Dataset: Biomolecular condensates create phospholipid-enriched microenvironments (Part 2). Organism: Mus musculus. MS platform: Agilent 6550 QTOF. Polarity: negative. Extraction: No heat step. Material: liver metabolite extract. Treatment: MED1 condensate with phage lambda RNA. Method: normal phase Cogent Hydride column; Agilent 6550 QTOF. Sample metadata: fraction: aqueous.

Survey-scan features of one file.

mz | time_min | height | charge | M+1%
801.986 | 1.31 | 6.2e4 | - | -
130.945 | 1.31 | 5.0e4 | - | -
774.969 | 1.32 | 6.5e4 | - | -
671.267 | 1.34 | 1.2e5 | 1 | 38
479.224 | 1.34 | 6.4e4 | - | -
300.039 | 1.36 | 8.7e4 | 1 | 15
613.460 | 1.37 | 1.2e5 | - | -
259.010 | 1.37 | 7.2e4 | - | -
563.504 | 1.39 | 2.4e5 | 1 | 38
597.464 | 1.39 | 5.7e4 | - | -
319.242 | 1.41 | 8.6e5 | 1 | 21
283.265 | 1.41 | 5.2e5 | 1 | 20
519.252 | 1.41 | 4.9e5 | 1 | 34
561.489 | 1.41 | 4.3e5 | 1 | 39
559.473 | 1.41 | 7.9e4 | - | -
207.140 | 1.41 | 5.8e4 | - | -
557.458 | 1.41 | 5.5e4 | - | -
390.241 | 1.41 | 4.8e4 | - | -
34.968 | 1.42 | 6.4e5 | - | -
255.234 | 1.42 | 6.3e5 | 1 | 17
36.965 | 1.42 | 3.3e5 | - | -
317.225 | 1.42 | 1.5e5 | - | -
281.249 | 1.42 | 7.9e4 | - | -
292.213 | 1.42 | 7.0e4 | - | -
410.222 | 1.44 | 2.9e6 | 1 | 21
165.980 | 1.44 | 2.9e5 | 1 | 9
437.241 | 1.44 | 2.4e5 | 1 | 23
393.278 | 1.44 | 1.4e5 | 1 | 24
335.235 | 1.46 | 2.4e5 | 1 | 22
333.220 | 1.46 | 1.6e5 | 1 | 22
299.260 | 1.46 | 1.3e5 | - | -
297.244 | 1.46 | 8.8e4 | - | -
372.304 | 1.46 | 8.8e4 | - | -
365.246 | 1.46 | 4.8e4 | - | -
331.204 | 1.46 | 4.8e4 | - | -
535.246 | 1.46 | 4.7e4 | 1 | 35
242.177 | 1.46 | 4.6e4 | - | -
293.177 | 1.47 | 4.4e5 | 1 | 19
329.153 | 1.47 | 1.4e5 | - | -
236.106 | 1.47 | 6.0e4 | - | -
545.187 | 1.47 | 5.5e4 | - | -
331.151 | 1.47 | 5.1e4 | - | -
150.002 | 1.49 | 8.7e4 | - | -
551.242 | 1.49 | 5.1e4 | 1 | 37
421.154 | 1.51 | 1.5e5 | 1 | 21
108.902 | 1.51 | 4.5e4 | - | -
514.284 | 1.52 | 3.4e5 | 1 | 31
153.005 | 1.56 | 7.3e4 | - | -
188.983 | 1.56 | 6.9e4 | - | -
403.066 | 1.56 | 5.2e4 | - | -
183.067 | 1.59 | 7.9e4 | - | -
208.935 | 1.62 | 5.8e5 | - | -
210.932 | 1.62 | 2.5e5 | - | -
209.935 | 1.62 | 6.5e4 | - | -
186.967 | 1.64 | 6.0e5 | 1 | 6
453.132 | 1.64 | 1.6e5 | 1 | 25
158.939 | 1.64 | 8.0e4 | - | -
241.012 | 1.66 | 2.3e5 | 1 | 10
512.269 | 1.71 | 5.1e5 | 1 | 32
124.991 | 1.71 | 4.6e5 | - | -
80.965 | 1.71 | 3.0e5 | - | -
110.976 | 1.71 | 1.6e5 | - | -
166.018 | 1.71 | 1.5e5 | - | -
152.002 | 1.71 | 1.5e5 | - | -
163.018 | 1.71 | 1.5e5 | - | -
535.123 | 1.71 | 8.6e4 | 1 | 27
447.134 | 1.71 | 7.5e4 | - | -
136.007 | 1.71 | 6.8e4 | - | -
196.029 | 1.71 | 6.7e4 | - | -
261.026 | 1.71 | 5.9e4 | - | -
571.165 | 1.71 | 5.8e4 | - | -
312.909 | 1.71 | 5.0e4 | - | -
330.919 | 1.71 | 4.6e4 | - | -
514.285 | 1.72 | 7.3e6 | 1 | 28
497.168 | 1.72 | 2.3e6 | 1 | 25
248.081 | 1.72 | 1.3e6 | 2 | 25
305.099 | 1.72 | 8.5e5 | 1 | 13
483.151 | 1.72 | 4.2e5 | 1 | 26
241.073 | 1.72 | 2.2e5 | 2 | 27
220.988 | 1.72 | 2.0e5 | - | -
511.182 | 1.72 | 1.9e5 | 1 | 36
290.100 | 1.72 | 1.5e5 | - | -
238.979 | 1.72 | 1.4e5 | - | -
252.998 | 1.72 | 1.0e5 | - | -
255.088 | 1.72 | 9.8e4 | - | -
270.986 | 1.72 | 9.5e4 | - | -
469.135 | 1.72 | 9.3e4 | 1 | 29
530.279 | 1.72 | 8.9e4 | - | -
230.964 | 1.72 | 5.7e4 | - | -
234.064 | 1.72 | 5.6e4 | - | -
285.001 | 1.72 | 5.5e4 | - | -
218.078 | 1.72 | 4.9e4 | - | -
286.971 | 1.72 | 4.5e4 | - | -
495.151 | 1.72 | 4.5e4 | - | -
262.069 | 1.74 | 8.4e5 | 1 | 10
188.982 | 1.74 | 3.6e5 | - | -
806.375 | 1.74 | 2.3e5 | 1 | 42
138.985 | 1.74 | 2.2e5 | - | -
170.991 | 1.74 | 1.5e5 | - | -
202.998 | 1.74 | 5.9e4 | - | -
255.233 | 1.75 | 2.7e5 | 1 | 17
153.869 | 1.75 | 2.7e5 | - | -
789.258 | 1.75 | 2.2e5 | 1 | 41
155.866 | 1.75 | 2.0e5 | - | -
283.264 | 1.75 | 1.7e5 | 1 | 21
374.050 | 1.75 | 7.0e4 | - | -
210.984 | 1.75 | 4.8e4 | - | -
226.997 | 1.77 | 5.5e6 | 1 | 6
173.009 | 1.77 | 2.7e5 | 1 | 8
403.066 | 1.77 | 2.7e5 | 1 | 14
142.998 | 1.77 | 2.6e5 | 1 | 7
208.986 | 1.77 | 1.4e5 | - | -
99.009 | 1.77 | 1.2e5 | - | -
303.001 | 1.79 | 7.3e4 | - | -
59.013 | 1.82 | 8.7e5 | - | -
417.074 | 1.82 | 1.6e5 | - | -
165.020 | 1.84 | 7.7e4 | - | -
155.002 | 1.85 | 1.3e5 | 1 | 10
111.009 | 1.87 | 1.1e5 | - | -
191.020 | 1.89 | 1.8e5 | 1 | 11
129.019 | 1.89 | 1.2e5 | - | -
254.015 | 1.89 | 6.0e4 | - | -
145.014 | 1.90 | 5.7e4 | - | -
252.015 | 1.90 | 5.1e4 | - | -
405.021 | 1.90 | 4.7e4 | 1 | 35
194.906 | 1.92 | 4.1e5 | - | -
311.169 | 1.92 | 4.6e4 | - | -
302.037 | 1.94 | 2.4e5 | 1 | 15
130.956 | 1.94 | 1.7e5 | - | -
132.954 | 1.94 | 6.6e4 | - | -
213.013 | 1.94 | 5.5e4 | - | -
208.935 | 1.97 | 2.9e5 | - | -
210.932 | 1.97 | 1.2e5 | - | -
195.906 | 1.97 | 7.4e4 | - | -
158.940 | 2.02 | 7.8e4 | - | -
335.062 | 2.02 | 4.8e4 | 2 | 32
181.051 | 2.04 | 6.0e4 | - | -
144.994 | 2.20 | 1.2e5 | - | -
315.042 | 2.22 | 1.1e6 | - | -
68.996 | 2.22 | 8.9e4 | - | -
118.992 | 2.22 | 5.2e4 | - | -
184.007 | 2.23 | 5.2e4 | - | -
279.039 | 2.25 | 3.6e5 | 1 | 11
340.001 | 2.27 | 1.0e5 | - | -
303.029 | 2.27 | 5.4e4 | - | -
243.063 | 2.28 | 4.0e5 | 1 | 12
381.007 | 2.28 | 1.8e5 | 1 | 25
316.045 | 2.28 | 1.3e5 | - | -
117.929 | 2.28 | 8.1e4 | - | -
487.131 | 2.28 | 6.4e4 | - | -
370.115 | 2.28 | 6.0e4 | 2 | 36
293.176 | 2.30 | 7.7e4 | - | -
332.174 | 2.30 | 6.9e4 | 2 | 49
41.997 | 2.33 | 4.6e4 | - | -
116.929 | 2.35 | 6.2e5 | - | -
157.037 | 2.35 | 3.3e5 | 1 | 6
103.040 | 2.38 | 1.8e5 | - | -
136.007 | 2.40 | 8.5e4 | - | -
298.059 | 2.40 | 5.0e4 | - | -
217.981 | 2.40 | 4.7e4 | - | -
473.029 | 2.46 | 4.5e4 | - | -
151.027 | 2.56 | 3.7e5 | 1 | 8
336.899 | 2.56 | 6.4e4 | - | -
154.965 | 2.61 | 6.8e4 | - | -
370.869 | 2.63 | 7.9e4 | 1 | 26
219.488 | 2.63 | 4.8e4 | - | -
232.926 | 2.65 | 2.6e6 | - | -
292.892 | 2.65 | 8.9e5 | - | -
310.903 | 2.65 | 4.9e5 | 1 | 22
292.946 | 2.65 | 3.9e5 | 1 | 17
234.923 | 2.65 | 2.8e5 | - | -
293.892 | 2.65 | 1.7e5 | - | -
294.890 | 2.65 | 1.4e5 | - | -
246.941 | 2.65 | 7.2e4 | - | -
233.925 | 2.66 | 3.7e5 | - | -
172.958 | 2.66 | 3.5e5 | 1 | 13
123.044 | 2.66 | 2.1e5 | - | -
154.948 | 2.66 | 7.1e4 | - | -
145.039 | 2.68 | 1.3e6 | 1 | 2
145.540 | 2.68 | 1.3e5 | - | -
190.966 | 2.73 | 6.1e4 | - | -
175.026 | 2.78 | 1.0e7 | 1 | 6
351.051 | 2.78 | 1.8e5 | 1 | 15
139.985 | 2.78 | 1.6e5 | - | -
115.004 | 2.78 | 1.3e5 | - | -
87.009 | 2.78 | 1.2e5 | - | -
174.017 | 2.78 | 5.2e4 | - | -
274.950 | 2.81 | 2.3e5 | - | -
256.940 | 2.83 | 7.1e4 | - | -
359.042 | 2.85 | 5.5e4 | - | -
273.041 | 2.93 | 1.2e5 | - | -
272.047 | 2.93 | 4.6e4 | - | -
187.042 | 3.00 | 7.9e4 | - | -
89.025 | 3.01 | 8.7e6 | 1 | 3
43.018 | 3.03 | 2.0e5 | - | -
288.988 | 3.03 | 1.1e5 | - | -
270.978 | 3.04 | 1.1e5 | - | -
211.002 | 3.04 | 5.2e4 | - | -
369.061 | 3.18 | 9.5e4 | - | -
317.050 | 3.21 | 5.9e4 | - | -
264.041 | 3.26 | 1.7e5 | - | -
144.996 | 3.28 | 1.0e5 | - | -
165.041 | 3.38 | 9.6e4 | - | -
402.082 | 3.44 | 5.4e4 | - | -
232.926 | 3.46 | 8.2e5 | - | -
234.923 | 3.46 | 1.0e5 | - | -
109.992 | 3.46 | 5.6e4 | - | -
333.038 | 3.48 | 5.0e4 | - | -
283.069 | 3.52 | 1.1e5 | - | -
145.039 | 3.54 | 1.2e6 | 1 | 3
459.112 | 3.59 | 1.1e5 | - | -
167.021 | 3.62 | 4.0e5 | 1 | 7
135.031 | 3.64 | 9.4e4 | - | -
535.154 | 3.74 | 6.8e4 | - | -
241.012 | 3.77 | 6.8e4 | - | -
144.996 | 3.81 | 9.7e4 | - | -
267.074 | 3.84 | 8.1e5 | 1 | 13
144.067 | 3.85 | 6.6e4 | - | -
103.040 | 3.90 | 6.9e4 | - | -
269.088 | 3.97 | 8.5e4 | - | -
215.034 | 4.02 | 1.3e6 | 1 | 7
278.982 | 4.02 | 3.8e5 | 1 | 18
113.025 | 4.02 | 1.5e5 | - | -
359.120 | 4.02 | 1.4e5 | - | -
161.046 | 4.02 | 9.4e4 | - | -
242.052 | 4.02 | 6.0e4 | - | -
221.012 | 4.02 | 4.8e4 | - | -
317.002 | 4.02 | 4.7e4 | - | -
61.988 | 4.04 | 1.6e5 | - | -
313.065 | 4.04 | 9.1e4 | - | -
143.035 | 4.04 | 5.8e4 | - | -
358.957 | 4.04 | 5.4e4 | - | -
101.024 | 4.05 | 5.4e4 | - | -
179.057 | 4.07 | 5.9e5 | 1 | 9
329.039 | 4.07 | 2.1e5 | 1 | 13
298.991 | 4.07 | 1.8e5 | 1 | 19
280.981 | 4.07 | 1.3e5 | - | -
119.035 | 4.07 | 8.4e4 | - | -
291.153 | 4.09 | 1.4e6 | - | -
289.282 | 4.09 | 5.9e4 | - | -
148.992 | 4.09 | 5.0e4 | - | -
71.014 | 4.09 | 4.8e4 | - | -
367.106 | 4.10 | 5.8e4 | - | -
235.070 | 4.14 | 1.5e5 | 2 | 22
195.052 | 4.37 | 1.2e6 | 1 | 7
393.011 | 4.60 | 6.8e4 | - | -
392.011 | 4.75 | 2.1e5 | - | -
391.009 | 4.81 | 1.0e6 | - | -
94.994 | 4.81 | 9.8e4 | - | -
621.130 | 4.81 | 9.4e4 | - | -
389.015 | 4.81 | 5.7e4 | - | -
292.892 | 4.83 | 1.5e5 | - | -
310.902 | 4.83 | 7.8e4 | - | -
605.156 | 4.83 | 4.6e4 | - | -
233.925 | 4.85 | 9.0e4 | - | -
234.923 | 4.85 | 7.2e4 | - | -
194.906 | 4.90 | 2.2e5 | - | -
232.925 | 4.91 | 5.2e5 | - | -
292.946 | 4.95 | 8.3e4 | - | -
187.073 | 4.96 | 4.6e4 | - | -
125.001 | 5.16 | 1.4e5 | - | -
286.061 | 5.21 | 8.1e6 | 1 | 8
573.128 | 5.21 | 2.3e5 | 1 | 21
860.195 | 5.21 | 5.5e4 | - | -
168.015 | 5.21 | 4.5e4 | - | -
578.152 | 5.23 | 1.4e6 | 1 | 21
166.019 | 5.23 | 8.8e5 | - | -
158.106 | 5.38 | 5.1e4 | - | -
123.044 | 5.39 | 2.8e5 | - | -
145.039 | 5.41 | 1.7e6 | 1 | 3
145.540 | 5.41 | 1.8e5 | - | -
132.924 | 5.43 | 5.6e4 | - | -
115.921 | 5.46 | 1.9e5 | - | -
130.945 | 5.48 | 1.2e5 | - | -
100.934 | 5.58 | 7.8e4 | - | -
289.277 | 5.76 | 6.1e4 | - | -
621.130 | 5.86 | 8.7e4 | - | -
170.991 | 6.14 | 5.9e4 | - | -
605.155 | 6.39 | 4.5e4 | - | -
191.020 | 6.47 | 7.2e4 | - | -
152.987 | 6.52 | 4.5e5 | - | -
445.076 | 6.52 | 5.2e4 | - | -
138.985 | 6.55 | 1.0e5 | - | -
416.099 | 6.63 | 6.2e5 | 1 | 17
791.142 | 6.63 | 9.7e4 | - | -
249.021 | 6.63 | 7.0e4 | - | -
124.008 | 6.65 | 9.1e5 | - | -
916.156 | 6.65 | 7.6e4 | - | -
666.127 | 6.65 | 6.0e4 | - | -
289.281 | 6.80 | 7.0e4 | - | -
152.987 | 6.87 | 2.2e5 | - | -
537.134 | 7.06 | 2.7e5 | 1 | 18
245.044 | 7.06 | 1.3e5 | - | -
305.045 | 7.08 | 7.6e4 | - | -
135.030 | 7.10 | 6.6e4 | - | -
405.028 | 7.25 | 7.1e4 | - | -
112.938 | 7.28 | 1.3e5 | - | -
289.418 | 7.28 | 4.9e4 | - | -
286.061 | 7.45 | 7.8e4 | - | -
578.151 | 7.45 | 7.2e4 | - | -
335.048 | 7.54 | 7.5e5 | 1 | 11
315.042 | 7.54 | 2.9e5 | 1 | 12
161.021 | 7.56 | 5.9e5 | 1 | 6
117.031 | 7.56 | 8.4e4 | - | -
73.041 | 7.56 | 5.8e4 | - | -
247.094 | 7.79 | 1.7e5 | - | -
291.086 | 7.81 | 2.4e7 | 1 | 21
273.073 | 7.81 | 1.2e5 | - | -
621.130 | 7.96 | 1.2e5 | 1 | 24
605.156 | 7.97 | 6.5e4 | - | -
606.075 | 8.07 | 3.8e5 | 1 | 20
302.534 | 8.19 | 5.3e4 | - | -
164.072 | 8.21 | 1.0e5 | - | -
565.048 | 8.22 | 3.1e5 | 1 | 19
333.056 | 8.26 | 1.5e5 | - | -
625.147 | 8.26 | 4.6e4 | - | -
145.039 | 8.30 | 2.6e5 | - | -
180.067 | 8.30 | 9.6e4 | - | -
369.061 | 8.35 | 1.8e5 | - | -
351.050 | 8.37 | 2.5e5 | - | -
560.140 | 8.40 | 5.5e4 | - | -
123.044 | 8.40 | 5.4e4 | - | -
572.080 | 8.42 | 3.2e5 | 1 | 20
160.026 | 8.45 | 1.5e6 | 1 | 7
116.035 | 8.45 | 9.0e4 | - | -
174.041 | 8.50 | 3.9e5 | 1 | 7
348.088 | 8.54 | 5.5e5 | 1 | 17
171.067 | 8.55 | 2.0e5 | - | -
190.036 | 8.55 | 4.7e4 | - | -
664.117 | 8.57 | 1.6e5 | 1 | 28
133.015 | 8.60 | 3.4e6 | 1 | 4
130.088 | 8.60 | 2.9e5 | - | -
115.004 | 8.62 | 1.4e5 | - | -
236.989 | 8.62 | 1.1e5 | - | -
144.994 | 8.67 | 4.5e4 | - | -
147.030 | 8.69 | 5.3e5 | 1 | 6
88.988 | 8.69 | 1.6e5 | - | -
129.019 | 8.69 | 6.2e4 | - | -
288.951 | 8.69 | 4.7e4 | - | -
325.034 | 8.69 | 4.5e4 | - | -
117.020 | 8.78 | 1.4e6 | 1 | 5
272.089 | 8.78 | 4.9e5 | - | -
273.084 | 8.78 | 8.0e4 | - | -
1034.992 | 8.78 | 4.4e4 | - | -
130.088 | 8.80 | 1.6e5 | - | -
73.029 | 8.80 | 7.2e4 | - | -
190.037 | 8.85 | 1.7e6 | 1 | 7
176.057 | 8.85 | 3.1e5 | - | -
146.046 | 8.85 | 4.6e4 | - | -
417.073 | 8.85 | 4.5e4 | - | -
172.026 | 8.87 | 6.6e4 | - | -
547.819 | 8.88 | 5.0e4 | 2 | 73
231.063 | 8.90 | 1.3e5 | - | -
130.945 | 8.90 | 1.2e5 | - | -
313.065 | 8.93 | 5.2e4 | - | -
468.130 | 8.95 | 3.0e5 | 1 | 21
329.039 | 8.95 | 1.2e5 | - | -
535.819 | 8.95 | 4.8e4 | 2 | 54
307.115 | 8.98 | 1.4e5 | - | -
354.058 | 9.02 | 4.5e4 | - | -
558.064 | 9.08 | 2.6e5 | 1 | 18
340.045 | 9.08 | 1.6e5 | 1 | 16
187.073 | 9.08 | 1.1e5 | - | -
262.069 | 9.10 | 1.2e7 | 1 | 9
218.079 | 9.10 | 5.7e5 | 1 | 8
361.995 | 9.10 | 2.7e5 | 1 | 23
322.035 | 9.10 | 1.6e5 | - | -
525.143 | 9.10 | 6.0e4 | - | -
174.089 | 9.10 | 4.8e4 | - | -
816.575 | 9.12 | 4.6e4 | 1 | 44
360.036 | 9.13 | 2.7e6 | 1 | 10
438.013 | 9.13 | 8.0e4 | 1 | 23
420.003 | 9.13 | 7.4e4 | 1 | 21
188.057 | 9.15 | 1.2e6 | 1 | 8
629.134 | 9.16 | 9.8e4 | 1 | 25
286.024 | 9.16 | 5.4e4 | - | -
60.017 | 9.23 | 4.6e4 | - | -
389.052 | 9.25 | 1.3e6 | 1 | 12
132.031 | 9.25 | 3.6e5 | 1 | 6
203.068 | 9.25 | 5.2e4 | - | -
283.264 | 9.26 | 4.7e4 | - | -
115.921 | 9.28 | 2.1e5 | - | -
116.072 | 9.28 | 2.1e5 | 1 | 7
116.928 | 9.28 | 1.7e5 | - | -
319.008 | 9.28 | 5.0e4 | 1 | 21
258.039 | 9.28 | 4.7e4 | - | -
376.103 | 9.30 | 1.6e5 | 1 | 16
132.924 | 9.31 | 6.0e4 | - | -
131.035 | 9.31 | 5.3e4 | - | -
100.934 | 9.33 | 7.8e4 | - | -
270.926 | 9.35 | 6.6e4 | - | -
352.997 | 9.36 | 3.9e5 | 1 | 14
356.994 | 9.36 | 1.5e5 | 1 | 15
96.960 | 9.38 | 2.9e6 | - | -
468.130 | 9.40 | 3.2e5 | 1 | 20
175.938 | 9.40 | 1.4e5 | - | -
98.957 | 9.40 | 1.2e5 | - | -
174.938 | 9.41 | 2.4e6 | - | -
816.139 | 9.41 | 6.7e4 | 1 | 34
252.915 | 9.43 | 2.6e5 | - | -
